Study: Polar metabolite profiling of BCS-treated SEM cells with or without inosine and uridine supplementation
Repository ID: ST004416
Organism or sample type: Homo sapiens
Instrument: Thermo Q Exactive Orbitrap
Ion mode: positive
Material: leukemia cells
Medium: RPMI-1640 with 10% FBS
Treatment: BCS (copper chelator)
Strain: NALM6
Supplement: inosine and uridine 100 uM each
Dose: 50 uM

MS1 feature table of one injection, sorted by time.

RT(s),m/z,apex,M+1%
213,446.232,2.2e5,-
213,184.133,1.8e5,-
213,271.092,1.8e5,-
213,314.180,1.6e5,-
213,102.091,1.5e5,-
213,84.044,1.3e5,-
213,90.218,1.2e5,-
214,111.055,2.2e5,-
214,449.980,2.2e5,-
214,333.334,1.7e5,-
214,368.425,1.5e5,-
214,350.985,1.3e5,-
214,188.092,1.3e5,-
215,241.154,6.3e5,23
215,127.086,4.3e5,-
216,304.299,7.0e5,26
216,413.787,3.5e5,-
216,71.939,3.3e5,-
216,215.102,2.1e5,-
216,141.066,1.4e5,-
216,90.547,1.4e5,-
217,229.154,3.5e5,-
218,172.060,7.5e5,-
218,232.081,4.1e5,-
218,138.091,1.2e5,-
218,179.064,1.1e5,-
220,155.045,2.4e5,-
220,81.394,1.5e5,-
220,328.109,1.3e5,-
220,328.139,1.3e5,-
220,395.994,1.1e5,-
220,708.543,1.1e5,-
220,722.508,9.3e4,-
221,239.175,1.6e5,-
221,157.097,1.5e5,-
221,281.099,1.5e5,-
221,160.097,1.2e5,-
221,703.542,1.0e5,-
222,162.076,5.2e5,-
222,126.055,1.2e5,-
223,150.112,7.2e5,-
223,181.090,3.3e5,-
223,830.031,1.5e5,-
223,158.096,1.4e5,-
223,146.117,1.4e5,-
223,156.102,8.5e4,-
224,172.141,1.7e5,-
224,824.483,1.3e5,-
224,716.523,9.6e4,-
225,137.065,4.6e5,-
225,158.117,4.4e5,-
225,104.070,3.0e5,-
225,594.029,2.6e5,-
225,156.065,2.4e5,-
225,190.086,2.3e5,-
225,139.050,1.4e5,-
225,90.547,1.1e5,-
225,72.044,9.5e4,-
226,174.128,1.1e5,-
226,213.160,8.6e4,-
228,126.101,8.3e5,-
228,83.060,6.0e5,-
228,137.059,1.9e5,-
228,470.068,1.9e5,-
228,845.437,1.8e5,-
228,159.113,1.4e5,-
228,693.407,1.3e5,-
228,776.554,8.4e4,-
229,270.060,4.5e5,-
229,199.116,1.4e5,-
229,253.128,1.2e5,-
229,175.148,1.0e5,-
230,118.065,4.8e5,-
230,217.140,1.4e5,-
230,291.060,1.3e5,-
230,90.217,1.3e5,-
230,520.508,1.1e5,-
230,721.504,1.1e5,-
230,175.116,1.0e5,-
230,851.541,9.4e4,-
230,269.210,8.4e4,-
231,604.058,1.8e5,-
231,207.113,1.7e5,-
231,142.123,1.4e5,-
231,570.457,1.4e5,-
231,93.070,1.4e5,-
231,820.620,1.3e5,-
232,126.101,9.9e5,-
232,175.144,3.9e5,-
232,111.081,3.3e5,-
232,158.090,1.8e5,-
232,696.437,1.2e5,-
232,607.372,1.1e5,-
232,403.119,9.7e4,-
232,721.556,9.2e4,-
233,83.060,6.2e5,-
233,103.054,3.3e5,-
233,140.079,2.4e5,-
233,227.066,1.5e5,-
233,584.858,1.2e5,-
233,120.076,1.2e5,-
233,178.118,1.2e5,-
234,130.050,5.2e5,-
234,166.079,2.6e5,-
234,176.105,1.7e5,-
234,764.601,1.0e5,-
236,562.057,3.1e5,-
236,174.107,1.4e5,-
236,436.932,1.2e5,-
236,166.029,1.2e5,-
236,381.170,1.2e5,-
236,216.086,1.2e5,-
236,152.107,1.1e5,-
236,280.162,1.1e5,-
236,85.394,8.7e4,-
236,138.055,8.2e4,-
236,176.176,8.0e4,-
237,131.049,3.5e5,-
237,166.094,2.1e5,-
237,778.571,1.5e5,-
237,781.555,1.5e5,-
237,176.070,1.2e5,-
237,797.621,1.2e5,-
237,368.264,1.1e5,-
237,354.248,1.0e5,-
237,120.045,9.4e4,-
238,413.768,2.0e5,-
238,605.358,1.1e5,-
238,216.196,1.1e5,-
238,648.627,8.8e4,-
240,760.459,1.7e5,-
240,350.326,1.5e5,-
240,780.587,1.1e5,-
240,665.462,1.1e5,-
240,81.394,8.9e4,-
240,102.091,8.7e4,-
241,572.085,1.9e5,-
241,414.059,1.6e5,-
241,209.153,1.2e5,-
241,815.696,1.0e5,-
241,754.569,9.5e4,-
241,322.294,7.6e4,-
243,276.071,9.9e4,-
243,506.256,7.8e4,-
244,84.620,1.4e5,-
244,168.092,1.4e5,-
244,147.080,1.2e5,-
244,340.348,9.4e4,-
244,77.038,8.1e4,-
244,213.123,7.9e4,-
245,414.230,5.2e5,-
245,413.774,4.1e5,-
245,413.951,2.6e5,-
245,166.143,1.1e5,-
245,904.589,1.0e5,-
245,174.185,1.0e5,-
245,776.555,9.8e4,-
246,166.079,1.5e5,-
246,113.034,1.3e5,-
246,247.088,1.1e5,-
246,123.100,1.1e5,-
246,763.490,1.1e5,-
246,148.097,9.7e4,-
246,251.047,9.0e4,-
246,120.044,8.6e4,-
247,81.045,2.4e5,-
247,158.190,2.2e5,-
247,414.240,2.0e5,-
247,719.539,1.4e5,-
247,253.116,1.1e5,-
247,368.264,9.4e4,-
248,254.124,4.2e5,-
248,414.050,3.1e5,-
248,281.139,1.3e5,-
248,830.905,1.1e5,-
248,202.071,1.0e5,-
248,353.325,9.9e4,-
248,155.107,9.8e4,-
248,90.547,9.5e4,-
248,787.662,7.7e4,-
249,201.087,5.2e5,-
249,721.591,1.6e5,-
249,188.128,8.9e4,-
249,126.055,7.8e4,-
251,125.071,8.1e5,-
251,217.070,2.1e5,-
251,770.600,1.1e5,-
251,537.192,1.0e5,-
251,228.232,8.7e4,-
252,74.060,1.9e5,-
252,413.919,1.6e5,-
252,381.170,1.1e5,-
252,241.170,8.9e4,-
252,369.352,8.8e4,-
252,284.294,8.6e4,-
253,141.138,3.6e5,-
253,136.112,2.2e5,-
253,350.985,2.0e5,-
253,548.504,1.4e5,-
253,797.586,1.2e5,77
